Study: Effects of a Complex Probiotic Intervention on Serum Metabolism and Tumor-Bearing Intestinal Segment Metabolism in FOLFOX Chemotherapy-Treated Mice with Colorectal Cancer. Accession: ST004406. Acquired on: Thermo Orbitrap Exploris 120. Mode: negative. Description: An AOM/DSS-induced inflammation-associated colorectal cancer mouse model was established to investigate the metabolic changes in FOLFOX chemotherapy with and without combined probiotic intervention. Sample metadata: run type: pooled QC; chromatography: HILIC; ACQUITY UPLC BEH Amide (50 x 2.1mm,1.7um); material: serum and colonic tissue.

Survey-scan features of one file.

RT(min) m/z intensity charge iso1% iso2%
0.19 593.953 5.3e5 - - -
0.22 206.951 1.9e6 - - -
0.22 549.285 1.7e6 - - -
0.22 563.280 1.7e6 - - -
0.22 217.051 1.3e6 - - -
0.22 377.068 1.2e6 - - -
0.22 204.980 6.2e5 - - -
0.22 249.957 2.9e5 - - -
0.22 378.155 2.5e5 - - -
0.23 425.256 1.7e6 - - -
0.23 353.032 1.4e6 - - -
0.23 461.271 1.1e6 - - -
0.23 393.063 1.1e6 - - -
0.23 229.016 5.5e5 - - -
0.24 250.144 1.9e6 - - -
0.24 323.167 1.8e6 - - -
0.24 337.183 1.5e6 - - -
0.24 245.048 9.5e5 - - -
0.25 82.908 2.0e6 - - -
0.25 521.292 1.7e6 - - -
0.25 188.001 1.7e6 - - -
0.25 302.055 1.5e6 - - -
0.25 197.019 1.4e6 - - -
0.25 433.010 1.3e6 - - -
0.25 179.056 1.2e6 - - -
0.26 300.024 2.0e6 - - -
0.26 357.012 1.8e6 - - -
0.26 574.448 1.7e6 - - -
0.26 261.006 1.1e6 - - -
0.26 227.021 1.0e6 - - -
0.28 523.308 1.6e6 - - -
0.28 411.182 1.4e6 - - -
0.28 427.141 1.3e6 - - -
0.28 409.058 1.2e6 - - -
0.29 279.028 8.6e5 - - -
0.31 665.547 1.5e6 - - -
0.31 606.458 1.5e6 - - -
0.31 319.263 1.3e6 - - -
0.32 297.278 1.9e6 - - -
0.32 657.510 1.8e6 - - -
0.32 311.294 1.7e6 - - -
0.32 293.247 1.4e6 - - -
0.33 363.250 2.0e6 - - -
0.33 415.214 1.9e6 - - -
0.33 1062.807 1.1e6 - - -
0.33 353.210 6.4e5 - - -
0.33 1089.823 5.3e5 - - -
0.34 250.046 9.7e5 - - -
0.34 224.066 7.5e5 - - -
0.34 291.039 4.7e5 - - -
0.35 375.219 1.8e6 - - -
0.35 404.182 1.5e6 - - -
0.35 409.234 1.3e6 - - -
0.35 154.036 1.3e6 - - -
0.35 428.182 1.2e6 - - -
0.35 281.221 8.7e5 - - -
0.35 423.219 8.2e5 - - -
0.35 210.016 7.9e5 - - -
0.35 647.439 7.6e5 - - -
0.35 459.257 7.6e5 - - -
0.35 349.203 6.3e5 - - -
0.35 605.363 4.8e5 - - -
0.36 683.523 1.7e6 1 49 -
0.36 379.248 1.6e6 - - -
0.36 267.113 1.1e6 - - -
0.36 843.512 9.3e5 - - -
0.36 679.464 8.5e5 - - -
0.36 682.512 7.0e5 - - -
0.36 187.006 6.7e5 - - -
0.36 623.441 6.4e5 - - -
0.36 271.060 5.8e5 - - -
0.37 263.021 2.0e6 - - -
0.37 427.178 1.5e6 - - -
0.37 474.260 1.1e6 - - -
0.37 181.994 1.1e6 - - -
0.37 164.986 8.7e5 - - -
0.37 121.971 8.1e5 - - -
0.37 297.152 8.0e5 - - -
0.37 429.193 7.7e5 - - -
0.37 339.198 7.3e5 - - -
0.37 869.529 6.9e5 - - -
0.37 265.216 4.7e5 - - -
0.39 206.045 1.5e6 - - -
0.39 242.219 1.5e6 - - -
0.39 488.283 1.4e6 - - -
0.39 249.185 1.4e6 - - -
0.39 171.056 1.0e6 - - -
0.39 520.246 8.6e5 - - -
0.39 86.024 7.0e5 - - -
0.39 156.004 6.7e5 - - -
0.39 203.045 6.2e5 - - -
0.39 137.010 4.7e5 - - -
0.39 375.289 4.6e5 - - -
0.40 373.258 2.0e6 - - -
0.40 116.035 1.7e6 - - -
0.40 397.257 1.6e6 - - -
0.40 399.273 1.6e6 - - -
0.40 534.271 1.5e6 - - -
0.40 312.001 1.5e6 - - -
0.40 442.242 1.5e6 - - -
0.40 177.040 1.4e6 - - -
0.41 798.533 1.4e6 - - -
0.41 308.118 1.2e6 - - -
0.41 309.169 1.0e6 - - -
0.41 316.133 9.9e5 - - -
0.41 248.079 9.3e5 - - -
0.41 100.004 8.3e5 - - -
0.41 401.231 7.8e5 - - -
0.41 198.040 6.0e5 - - -
0.41 353.209 5.9e5 - - -
0.41 325.273 5.8e5 - - -
0.42 525.268 2.0e6 - - -
0.42 204.029 6.1e5 - - -
0.42 309.206 5.1e5 - - -
0.42 227.164 3.8e5 - - -
0.43 485.274 2.0e6 - - -
0.43 533.273 1.9e6 - - -
0.43 329.017 1.9e6 - - -
0.43 429.248 1.7e6 - - -
0.43 193.107 1.7e6 - - -
0.43 208.985 1.6e6 - - -
0.43 221.154 1.4e6 - - -
0.43 85.029 1.1e6 - - -
0.43 457.279 1.0e6 - - -
0.43 461.273 9.5e5 - - -
0.43 479.264 7.7e5 - - -
0.43 175.024 7.4e5 - - -
0.43 427.232 7.1e5 - - -
0.43 262.050 6.4e5 - - -
0.43 83.013 6.3e5 - - -
0.43 316.116 5.7e5 - - -
0.43 285.242 4.7e5 - - -
0.44 155.001 1.6e6 - - -
0.44 364.050 1.4e6 - - -
0.44 106.041 1.2e6 - - -
0.44 449.265 7.6e5 - - -
0.44 187.133 6.6e5 - - -
0.44 379.224 5.6e5 - - -
0.44 529.281 5.0e5 - - -
0.44 210.982 4.9e5 - - -
0.44 445.188 4.8e5 - - -
0.44 422.216 4.7e5 - - -
0.44 167.107 4.4e5 - - -
0.44 265.055 3.7e5 - - -
0.45 641.328 1.5e6 - - -
0.45 302.597 1.5e6 2 28 -
0.45 311.221 1.5e6 1 18 -
0.45 359.045 1.5e6 - - -
0.45 115.003 1.5e6 - - -
0.45 243.195 1.3e6 - - -
0.45 270.945 8.3e5 - - -
0.45 211.133 7.9e5 - - -
0.45 443.173 7.8e5 - - -
0.45 272.943 7.0e5 - - -
0.45 271.959 6.4e5 - - -
0.45 269.943 5.8e5 - - -
0.45 401.104 5.6e5 - - -
0.45 162.939 4.5e5 - - -
0.45 254.932 4.2e5 - - -
0.45 155.107 4.0e5 - - -
0.45 237.148 3.9e5 - - -
0.45 180.841 3.9e5 - - -
0.45 380.251 3.6e5 - - -
0.45 821.566 3.2e5 - - -
0.45 416.308 3.2e5 - - -
0.45 154.947 2.5e5 - - -
0.46 129.010 2.0e6 - - -
0.46 94.980 1.9e6 - - -
0.46 267.195 1.6e6 - - -
0.46 153.019 1.4e6 - - -
0.46 199.133 1.1e6 - - -
0.46 265.180 8.3e5 - - -
0.46 173.118 7.7e5 - - -
0.46 377.209 3.5e5 - - -
0.46 172.957 3.4e5 - - -
0.46 130.087 3.3e5 - - -
0.46 123.975 3.1e5 - - -
0.46 219.174 2.3e5 - - -
0.47 357.154 1.9e6 - - -
0.47 115.039 1.7e6 - - -
0.47 313.237 1.6e6 1 20 -
0.47 215.164 1.4e6 - - -
0.47 148.040 1.2e6 - - -
0.47 129.091 9.3e5 - - -
0.47 134.894 3.6e5 - - -
0.48 143.991 4.7e5 - - -
0.50 625.297 1.6e6 1 28 -
0.50 599.281 1.6e6 - - -
0.50 201.996 8.0e5 - - -
0.50 395.045 7.5e5 - - -
0.50 673.281 6.1e5 - - -
0.50 597.265 5.9e5 - - -
0.50 856.928 5.5e5 - - -
0.50 214.995 5.5e5 - - -
0.50 330.996 4.0e5 - - -
0.50 226.959 3.5e5 - - -
0.50 244.137 3.2e5 - - -
0.50 623.282 3.1e5 - - -
0.50 197.117 2.9e5 - - -
0.50 122.981 2.9e5 - - -
